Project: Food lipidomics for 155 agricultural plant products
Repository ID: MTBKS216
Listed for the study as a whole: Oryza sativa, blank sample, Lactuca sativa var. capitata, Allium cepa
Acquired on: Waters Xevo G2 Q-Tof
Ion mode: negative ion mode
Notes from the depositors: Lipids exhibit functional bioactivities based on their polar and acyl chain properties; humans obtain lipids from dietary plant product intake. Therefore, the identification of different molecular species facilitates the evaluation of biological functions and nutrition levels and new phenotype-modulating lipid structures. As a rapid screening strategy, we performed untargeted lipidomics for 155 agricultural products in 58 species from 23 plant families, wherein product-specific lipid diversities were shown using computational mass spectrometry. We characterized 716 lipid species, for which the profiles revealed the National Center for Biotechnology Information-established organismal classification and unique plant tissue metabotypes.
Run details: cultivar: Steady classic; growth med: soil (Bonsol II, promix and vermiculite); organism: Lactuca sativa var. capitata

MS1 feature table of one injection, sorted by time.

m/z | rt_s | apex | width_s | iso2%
124.051 | 513 | 1.8e2 | 5 | -
696.465 | 513 | 6.6e2 | 5 | -
322.713 | 513 | 3.9e2 | 2 | -
952.512 | 513 | 1.7e2 | 2 | -
758.457 | 514 | 1.7e2 | 3 | -
137.011 | 514 | 1.8e2 | 1 | -
739.453 | 514 | 1.9e2 | 3 | -
144.883 | 514 | 3.3e2 | 2 | -
136.050 | 514 | 1.7e2 | 1 | -
139.053 | 515 | 2.2e2 | 2 | -
729.418 | 515 | 1.6e2 | 2 | -
322.720 | 515 | 3.0e2 | 2 | -
780.444 | 515 | 2.3e2 | 3 | -
938.532 | 515 | 3.0e2 | 1 | -
730.427 | 515 | 1.6e2 | 2 | -
758.467 | 515 | 1.5e2 | 2 | -
830.715 | 516 | 2.2e2 | 5 | -
137.034 | 516 | 5.2e2 | 1 | -
134.035 | 516 | 2.8e2 | 2 | -
670.469 | 516 | 2.3e2 | 1 | -
756.469 | 516 | 3.3e2 | 1 | -
791.428 | 516 | 3.0e2 | 4 | -
142.885 | 517 | 4.2e2 | 1 | -
320.722 | 517 | 3.1e2 | 1 | -
122.037 | 518 | 1.6e2 | 2 | -
219.847 | 518 | 2.2e2 | 1 | -
937.540 | 518 | 3.7e2 | 2 | -
697.478 | 519 | 4.6e2 | 5 | -
123.059 | 519 | 4.0e2 | 1 | -
756.456 | 519 | 3.0e2 | 3 | -
106.042 | 519 | 1.7e2 | 3 | -
670.460 | 519 | 3.6e2 | 2 | -
148.054 | 520 | 2.1e2 | 2 | -
699.503 | 520 | 1.7e2 | 2 | -
758.448 | 520 | 3.6e2 | 2 | -
320.717 | 520 | 2.6e2 | 2 | -
182.837 | 520 | 1.7e2 | 3 | -
697.471 | 520 | 4.8e2 | 3 | -
691.433 | 520 | 3.5e2 | 4 | -
121.040 | 520 | 2.1e2 | 2 | -
814.401 | 520 | 1.8e2 | 2 | -
734.457 | 521 | 2.5e2 | 2 | -
691.420 | 521 | 2.4e2 | 3 | -
939.526 | 521 | 1.8e2 | 2 | -
794.440 | 521 | 1.8e2 | 1 | -
123.058 | 521 | 2.1e2 | 2 | -
938.543 | 522 | 2.4e2 | 3 | -
698.482 | 522 | 3.4e2 | 1 | -
617.631 | 522 | 2.6e2 | 1 | -
670.455 | 522 | 3.7e2 | 1 | -
134.036 | 522 | 1.9e2 | 1 | -
729.412 | 523 | 1.7e2 | 2 | -
144.884 | 523 | 4.1e2 | 3 | -
673.476 | 523 | 3.2e2 | 5 | -
197.814 | 523 | 1.6e2 | 2 | -
107.020 | 523 | 2.4e2 | 2 | -
322.716 | 523 | 3.2e2 | 2 | -
756.430 | 523 | 2.0e2 | 4 | -
106.042 | 524 | 2.7e2 | 2 | -
182.838 | 524 | 2.3e2 | 2 | -
150.071 | 524 | 1.8e2 | 3 | -
951.498 | 524 | 1.8e2 | 1 | -
1048.847 | 524 | 2.4e2 | 3 | -
318.719 | 524 | 1.9e2 | 2 | -
146.967 | 524 | 1.7e2 | 2 | -
697.482 | 524 | 4.3e2 | 6 | -
125.034 | 524 | 2.3e2 | 2 | -
181.942 | 524 | 1.7e2 | 4 | -
148.053 | 525 | 1.8e2 | 2 | -
485.285 | 525 | 1.7e2 | 2 | -
1047.827 | 525 | 2.1e2 | 3 | -
226.900 | 525 | 1.7e2 | 2 | -
815.418 | 525 | 2.3e2 | 1 | -
698.482 | 525 | 2.0e2 | 2 | -
144.881 | 526 | 3.7e2 | 2 | -
124.052 | 526 | 2.8e2 | 4 | -
106.038 | 526 | 2.7e2 | 3 | -
1048.824 | 526 | 1.9e2 | 2 | -
618.624 | 527 | 3.7e2 | 3 | -
320.716 | 527 | 2.6e2 | 4 | -
793.437 | 527 | 2.5e2 | 3 | -
187.942 | 527 | 1.8e2 | 2 | -
617.629 | 527 | 6.8e2 | 4 | -
694.462 | 527 | 4.6e2 | 2 | -
756.442 | 527 | 3.2e2 | 1 | -
128.036 | 527 | 2.4e2 | 2 | -
947.781 | 527 | 2.0e2 | 1 | -
938.533 | 528 | 2.5e2 | 5 | -
219.845 | 528 | 1.6e2 | 4 | -
697.467 | 528 | 5.8e2 | 1 | -
195.814 | 528 | 3.3e2 | 4 | -
734.472 | 528 | 1.7e2 | 2 | -
197.809 | 528 | 5.1e2 | 4 | -
195.811 | 528 | 2.3e2 | 2 | -
753.410 | 529 | 2.3e2 | 4 | -
699.485 | 529 | 2.0e2 | 5 | -
670.456 | 529 | 3.1e2 | 2 | -
199.807 | 529 | 1.5e2 | 2 | -
136.048 | 529 | 4.1e2 | 1 | -
673.475 | 529 | 2.2e2 | 1 | -
729.422 | 529 | 1.6e2 | 2 | -
813.399 | 529 | 1.5e2 | 2 | -
937.541 | 530 | 3.2e2 | 7 | -
130.037 | 530 | 1.8e2 | 1 | -
802.563 | 530 | 1.6e2 | 1 | -
128.037 | 531 | 2.5e2 | 2 | -
1050.870 | 531 | 1.9e2 | 2 | -
756.450 | 531 | 3.5e2 | 2 | -
139.010 | 531 | 1.9e2 | 3 | -
187.940 | 531 | 1.7e2 | 2 | -
127.049 | 531 | 2.0e2 | 2 | -
669.455 | 532 | 5.2e2 | 1 | -
698.480 | 532 | 1.7e2 | 3 | -
221.850 | 532 | 1.8e2 | 2 | -
694.464 | 532 | 5.9e2 | 2 | -
144.882 | 532 | 3.2e2 | 2 | -
1049.861 | 532 | 2.9e2 | 2 | -
692.445 | 532 | 1.9e2 | 7 | -
953.547 | 532 | 1.9e2 | 2 | -
123.057 | 533 | 1.9e2 | 2 | -
756.453 | 533 | 4.6e2 | 1 | -
197.811 | 533 | 4.8e2 | 2 | -
769.433 | 534 | 4.5e2 | 1 | -
127.058 | 534 | 3.4e2 | 2 | -
758.461 | 534 | 2.4e2 | 1 | -
729.412 | 534 | 1.6e2 | 2 | -
938.546 | 534 | 2.7e2 | 3 | -
320.719 | 535 | 3.4e2 | 4 | -
699.504 | 535 | 2.7e2 | 1 | -
756.437 | 535 | 2.3e2 | 3 | -
195.812 | 535 | 1.8e2 | 2 | -
669.459 | 535 | 5.0e2 | 3 | -
673.472 | 535 | 3.4e2 | 4 | -
793.438 | 536 | 2.4e2 | 4 | -
110.036 | 536 | 1.5e2 | 3 | -
157.930 | 536 | 1.5e2 | 2 | -
938.570 | 536 | 1.7e2 | 2 | -
670.448 | 536 | 3.8e2 | 2 | -
769.444 | 536 | 3.7e2 | 2 | -
148.055 | 537 | 4.6e2 | 1 | -
195.808 | 537 | 2.5e2 | 5 | -
216.910 | 537 | 2.3e2 | 2 | -
322.719 | 537 | 3.0e2 | 2 | -
107.026 | 537 | 2.7e2 | 1 | -
138.019 | 537 | 2.4e2 | 1 | -
142.882 | 537 | 2.7e2 | 1 | -
182.835 | 537 | 2.3e2 | 3 | -
953.522 | 537 | 1.8e2 | 3 | -
698.483 | 538 | 3.1e2 | 2 | -
754.431 | 538 | 1.6e2 | 1 | -
123.056 | 539 | 2.3e2 | 3 | -
815.423 | 539 | 1.5e2 | 3 | -
937.525 | 539 | 6.0e2 | 3 | -
694.454 | 539 | 7.1e2 | 2 | -
324.719 | 539 | 3.4e2 | 1 | -
692.428 | 539 | 2.0e2 | 2 | -
485.281 | 540 | 2.6e2 | 1 | -
734.461 | 540 | 2.1e2 | 2 | -
124.051 | 540 | 1.8e2 | 2 | -
756.433 | 540 | 2.0e2 | 1 | -
697.473 | 540 | 4.1e2 | 1 | -
769.421 | 540 | 2.3e2 | 2 | -
139.008 | 540 | 1.6e2 | 3 | -
137.010 | 541 | 2.5e2 | 2 | -
758.474 | 541 | 2.0e2 | 2 | -
257.827 | 541 | 1.5e2 | 2 | -
791.420 | 541 | 2.8e2 | 3 | -
142.883 | 541 | 2.7e2 | 4 | -
793.432 | 541 | 2.1e2 | 4 | -
729.418 | 541 | 1.6e2 | 7 | -
697.483 | 542 | 4.8e2 | 1 | -
769.438 | 542 | 2.0e2 | 3 | -
756.444 | 542 | 2.6e2 | 4 | -
734.476 | 543 | 1.9e2 | 2 | -
324.718 | 543 | 2.1e2 | 1 | -
698.480 | 543 | 1.6e2 | 2 | -
146.967 | 543 | 1.7e2 | 5 | -
123.055 | 543 | 2.3e2 | 2 | -
938.533 | 544 | 2.5e2 | 5 | -
951.529 | 544 | 2.0e2 | 2 | -
755.426 | 544 | 2.0e2 | 1 | -
694.458 | 545 | 6.0e2 | 8 | -
142.884 | 545 | 4.3e2 | 1 | -
146.969 | 545 | 2.4e2 | 3 | -
195.813 | 545 | 3.4e2 | 5 | -
324.714 | 545 | 1.9e2 | 2 | -
815.427 | 545 | 1.7e2 | 2 | -
937.529 | 545 | 3.5e2 | 3 | -
148.051 | 545 | 2.5e2 | 2 | -
144.883 | 546 | 4.5e2 | 2 | -
142.884 | 546 | 3.7e2 | 1 | -
939.543 | 546 | 1.9e2 | 3 | -
697.484 | 547 | 5.8e2 | 3 | -
121.043 | 547 | 1.9e2 | 1 | -
485.283 | 547 | 1.9e2 | 2 | -
791.423 | 547 | 3.2e2 | 3 | -
201.955 | 547 | 1.6e2 | 1 | -
691.439 | 548 | 3.6e2 | 5 | -
322.717 | 548 | 3.3e2 | 3 | -
124.056 | 548 | 1.7e2 | 2 | -
